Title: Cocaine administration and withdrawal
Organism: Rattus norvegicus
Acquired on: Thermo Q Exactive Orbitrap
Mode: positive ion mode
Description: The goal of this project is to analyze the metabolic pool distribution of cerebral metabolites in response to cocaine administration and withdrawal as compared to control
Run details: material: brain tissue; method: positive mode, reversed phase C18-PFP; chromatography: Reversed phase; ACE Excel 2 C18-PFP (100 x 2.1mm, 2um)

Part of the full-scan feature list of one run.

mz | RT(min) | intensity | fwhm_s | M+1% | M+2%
366.2 | 1.70 | 8.7e4 | 2 | 28 | 16
413.2 | 1.70 | 7.0e4 | 2 | 42 | 20
383.2 | 1.70 | 5.8e4 | 3 | - | -
150.1 | 1.71 | 8.7e4 | 3 | - | -
418.1 | 1.71 | 3.2e4 | 3 | - | -
485.4 | 1.71 | 4.1e4 | 2 | - | -
267.1 | 1.71 | 3.5e4 | 3 | - | -
269.1 | 1.72 | 4.0e4 | 2 | - | -
505.8 | 1.72 | 3.1e4 | 3 | 49 | -
551.1 | 1.72 | 2.8e4 | 3 | 43 | -
525.3 | 1.73 | 4.0e4 | 2 | - | -
526.0 | 1.73 | 3.2e4 | 3 | 24 | -
223.2 | 1.74 | 6.6e4 | 2 | - | -
520.0 | 1.74 | 5.2e4 | 2 | - | -
282.9 | 1.74 | 9.8e4 | 2 | 22 | -
216.1 | 1.74 | 9.3e4 | 2 | - | -
249.1 | 1.74 | 8.8e4 | 3 | - | -
301.0 | 1.74 | 5.4e4 | 2 | - | -
346.1 | 1.74 | 5.1e4 | 11 | - | -
305.8 | 1.75 | 9.0e4 | 3 | - | -
220.1 | 1.76 | 4.9e4 | 6 | - | -
202.0 | 1.76 | 4.8e4 | 7 | - | -
187.1 | 1.76 | 4.5e4 | 19 | - | -
204.1 | 1.76 | 3.8e4 | 6 | - | -
250.1 | 1.77 | 1.1e5 | 2 | - | -
201.0 | 1.77 | 6.9e4 | 3 | - | -
184.2 | 1.77 | 4.5e4 | 4 | - | -
243.0 | 1.77 | 4.5e4 | 2 | - | -
228.1 | 1.77 | 4.0e4 | 3 | - | -
455.2 | 1.77 | 2.9e4 | 2 | - | -
227.1 | 1.78 | 3.9e4 | 3 | - | -
101.2 | 1.78 | 2.9e4 | 19 | - | -
458.0 | 1.79 | 3.7e4 | 4 | - | -
222.2 | 1.79 | 3.0e4 | 6 | - | -
333.1 | 1.80 | 3.8e4 | 2 | - | -
185.2 | 1.80 | 7.2e4 | 6 | - | -
505.9 | 1.80 | 3.9e4 | 3 | - | -
473.8 | 1.80 | 3.2e4 | 3 | - | -
251.2 | 1.81 | 1.0e5 | 2 | 29 | -
257.1 | 1.81 | 8.6e4 | 2 | - | -
